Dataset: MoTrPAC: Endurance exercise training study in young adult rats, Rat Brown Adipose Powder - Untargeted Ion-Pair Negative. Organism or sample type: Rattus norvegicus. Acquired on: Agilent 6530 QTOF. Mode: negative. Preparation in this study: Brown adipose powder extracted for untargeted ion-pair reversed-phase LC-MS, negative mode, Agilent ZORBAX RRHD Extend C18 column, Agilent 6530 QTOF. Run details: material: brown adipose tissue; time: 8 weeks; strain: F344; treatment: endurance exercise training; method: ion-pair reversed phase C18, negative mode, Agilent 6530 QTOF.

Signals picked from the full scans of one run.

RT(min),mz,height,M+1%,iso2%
17.02,1187.429,3.4e3,50,96
17.02,954.653,3.4e3,-,-
17.02,801.612,3.2e3,-,-
17.02,352.246,3.1e3,-,-
17.02,462.200,2.6e3,-,-
17.03,359.296,9.8e3,22,-
17.03,463.289,8.6e3,26,-
17.03,945.491,4.1e3,-,-
17.03,535.222,3.8e3,-,-
17.03,844.550,2.7e3,72,-
17.05,465.176,1.3e4,23,40
17.05,674.496,1.1e4,36,-
17.05,923.506,1.1e4,53,16
17.05,895.770,9.4e3,62,19
17.05,453.220,9.4e3,23,-
17.05,613.559,6.6e3,49,-
17.05,985.831,6.1e3,59,-
17.05,983.816,5.9e3,69,-
17.05,1029.875,4.7e3,74,-
17.05,1011.863,4.7e3,84,49
17.05,753.525,4.5e3,-,-
17.05,532.248,4.3e3,25,-
17.05,953.041,3.7e3,38,-
17.05,756.504,3.4e3,-,-
17.05,846.548,3.3e3,-,-
17.05,529.274,3.3e3,-,-
17.05,977.775,2.9e3,-,-
17.05,1016.605,2.3e3,-,-
17.07,494.300,4.7e3,-,-
17.07,538.197,2.5e3,-,-
17.10,727.592,9.2e3,-,-
17.10,943.587,4.5e3,-,-
17.10,816.575,3.2e3,-,-
17.10,1018.477,3.1e3,-,-
17.10,856.573,3.0e3,-,-
17.10,782.551,2.9e3,-,-
17.10,1020.493,2.8e3,-,-
17.10,940.610,2.6e3,62,-
17.15,564.403,1.2e4,48,-
17.15,822.697,8.8e3,-,-
17.15,1081.830,8.7e3,-,-
17.15,476.310,7.7e3,27,-
17.15,1017.577,6.0e3,-,-
17.15,864.694,5.6e3,-,-
17.15,885.707,5.5e3,-,-
17.15,1102.563,4.5e3,-,-
17.15,1011.953,3.8e3,-,-
17.15,585.413,3.7e3,-,-
17.15,1187.550,3.6e3,38,-
17.15,639.643,3.3e3,-,-
17.15,130.958,2.9e3,-,-
17.15,803.695,2.7e3,-,-
17.15,941.705,2.6e3,-,-
17.15,340.242,2.4e3,-,-
17.15,62.993,2.3e3,-,-
17.15,854.671,2.3e3,-,-
17.17,847.608,1.2e4,-,-
17.17,911.857,1.1e4,-,-
17.17,544.336,6.8e3,32,18
17.17,807.704,6.6e3,-,-
17.17,668.472,6.0e3,52,-
17.17,865.690,5.8e3,-,-
17.17,473.335,5.5e3,-,-
17.17,491.242,5.1e3,32,46
17.17,605.468,4.6e3,41,-
17.17,280.188,4.3e3,-,-
17.17,479.284,4.1e3,-,-
17.17,843.645,3.9e3,-,-
17.17,1037.985,3.8e3,77,46
17.17,1055.998,3.5e3,78,51
17.17,575.433,3.4e3,-,-
17.17,64.000,3.2e3,-,-
17.17,816.657,2.9e3,-,-
17.17,410.204,2.8e3,-,-
17.17,1009.935,2.5e3,68,-
17.17,738.584,2.5e3,-,-
17.17,940.706,2.4e3,-,-
17.17,726.601,2.3e3,-,-
17.17,723.628,2.3e3,-,-
17.18,826.871,1.3e4,-,-
17.18,401.940,1.1e4,-,-
17.18,805.721,9.7e3,-,-
17.18,59.021,8.7e3,-,-
17.18,1166.816,7.8e3,-,-
17.18,819.637,6.0e3,-,-
17.18,881.723,5.9e3,-,-
17.18,339.235,5.7e3,-,-
17.18,1019.592,5.2e3,44,-
17.18,944.682,4.1e3,-,-
17.18,793.666,4.0e3,-,-
17.18,801.693,3.9e3,-,-
17.18,933.595,3.8e3,-,-
17.18,652.663,3.6e3,-,-
17.18,144.006,3.4e3,-,-
17.18,824.695,3.3e3,-,-
17.18,879.664,3.2e3,-,-
17.18,888.672,3.1e3,-,-
17.18,589.450,3.0e3,-,-
17.18,281.278,2.9e3,-,-
17.18,746.693,2.8e3,-,-
